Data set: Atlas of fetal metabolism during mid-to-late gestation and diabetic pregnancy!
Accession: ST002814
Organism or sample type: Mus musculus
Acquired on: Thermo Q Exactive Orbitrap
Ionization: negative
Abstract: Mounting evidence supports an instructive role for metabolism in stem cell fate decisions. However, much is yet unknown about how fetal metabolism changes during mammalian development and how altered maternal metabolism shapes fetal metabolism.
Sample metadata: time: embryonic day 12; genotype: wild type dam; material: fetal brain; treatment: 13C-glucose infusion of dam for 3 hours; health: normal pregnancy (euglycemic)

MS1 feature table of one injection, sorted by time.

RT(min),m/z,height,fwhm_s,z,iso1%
0.32,182.8973,7.9e4,27,-,-
0.55,182.9370,1.0e5,17,-,-
0.55,94.9913,1.1e4,44,-,-
0.60,182.9783,3.1e4,20,-,-
0.60,166.0777,2.4e4,17,-,-
0.72,182.9872,9.1e4,41,-,-
0.72,183.0272,8.2e4,20,-,-
0.83,182.8958,8.9e4,34,-,-
0.88,154.9455,1.8e4,68,-,-
0.94,182.8981,6.7e4,24,-,-
0.94,165.9968,2.4e4,27,-,-
1.00,184.9527,2.4e4,24,-,-
1.05,183.0295,8.1e4,27,-,-
1.17,182.9972,2.9e4,54,-,-
1.39,98.3958,1.5e5,14,-,-
1.39,98.1718,1.2e5,12,-,-
1.39,332.1726,1.2e5,15,-,-
1.44,750.5401,2.1e5,35,-,-
1.44,784.5091,1.8e5,12,-,-
1.44,681.2926,1.8e5,17,-,-
1.44,774.5389,1.8e5,32,-,-
1.44,732.4789,1.8e5,20,-,-
1.44,740.5191,1.7e5,29,-,-
1.44,890.5537,1.3e5,29,-,-
1.44,121.3208,1.3e5,17,-,-
1.44,776.5563,1.2e5,32,-,-
1.44,881.5147,1.2e5,12,-,-
1.44,564.3412,1.0e5,17,-,-
1.44,824.5776,9.6e4,41,-,-
1.44,91.0203,9.4e4,17,-,-
1.48,736.4895,2.1e5,29,-,-
1.48,892.5662,1.9e5,20,1,57
1.48,353.1985,1.8e5,20,-,-
1.48,240.0577,1.8e5,26,-,-
1.48,894.5813,1.7e5,26,1,50
1.48,323.1676,1.7e5,17,-,-
1.48,77.4777,1.6e5,14,-,-
1.48,183.0096,1.3e5,17,-,-
1.48,182.9369,1.3e5,14,-,-
1.48,814.5206,1.2e5,29,-,-
1.48,547.4235,1.1e5,14,-,-
1.48,337.3101,1.1e5,26,-,-
1.48,637.3038,9.9e4,12,-,-
1.48,335.1513,9.5e4,23,-,-
1.48,367.3567,8.9e4,20,-,-
1.48,417.2088,7.9e4,23,-,-
1.48,688.4884,7.6e4,44,-,-
1.48,72.5898,6.7e4,12,-,-
1.53,742.5358,2.2e5,35,1,41
1.53,613.5384,2.1e5,14,-,-
1.53,310.3103,2.0e5,29,-,-
1.53,275.1673,2.0e5,17,-,-
1.53,381.2297,2.0e5,20,-,-
1.53,239.2002,2.0e5,20,-,-
1.53,371.2784,1.9e5,20,-,-
1.53,321.2091,1.8e5,20,-,-
1.53,309.1518,1.7e5,17,-,-
1.53,223.0270,1.7e5,26,-,-
1.53,325.3099,1.6e5,20,-,-
1.53,469.2474,1.5e5,14,-,-
1.53,88.0611,1.4e5,35,-,-
1.53,337.1827,1.3e5,20,-,-
1.53,182.9894,1.3e5,74,-,-
1.53,301.2374,1.2e5,29,-,-
1.53,896.5960,1.2e5,35,-,-
1.53,341.2687,1.2e5,29,-,-
1.53,309.2783,1.1e5,26,-,-
1.53,804.5360,1.1e5,17,-,-
1.53,327.1622,1.0e5,11,-,-
1.53,403.3049,9.8e4,20,-,-
1.53,421.2245,9.8e4,23,-,-
1.53,395.2440,8.8e4,14,-,-
1.58,536.5017,2.1e5,18,-,-
1.58,225.1846,2.1e5,14,-,-
1.58,283.1906,2.1e5,17,-,-
1.58,373.2576,2.0e5,23,-,-
1.58,524.2966,2.0e5,23,-,-
1.58,283.2323,1.8e5,23,-,-
1.58,249.0765,1.8e5,17,-,-
1.58,233.1534,1.6e5,26,-,-
1.58,305.2469,1.6e5,17,-,-
1.58,373.1675,1.6e5,29,-,-
1.58,270.2064,1.5e5,26,-,-
1.58,339.2270,1.5e5,17,-,-
1.58,431.3356,1.5e5,14,-,-
1.58,372.2737,1.5e5,26,-,-
1.58,278.2982,1.3e5,18,-,-
1.58,373.2941,1.3e5,18,-,-
1.58,299.2003,1.2e5,12,-,-
1.58,341.1772,1.1e5,20,-,-
1.58,315.2165,1.1e5,21,-,-
1.58,182.8968,9.8e4,53,-,-
1.58,90.9517,9.6e4,29,-,-
1.58,295.1222,9.6e4,14,-,-
1.58,463.1641,7.0e4,17,-,-
1.58,375.3101,6.8e4,11,-,-
1.63,255.1971,2.1e5,18,-,-
1.63,183.1373,2.1e5,15,-,-
1.63,276.2322,2.0e5,18,-,-
1.63,255.2844,2.0e5,23,-,-
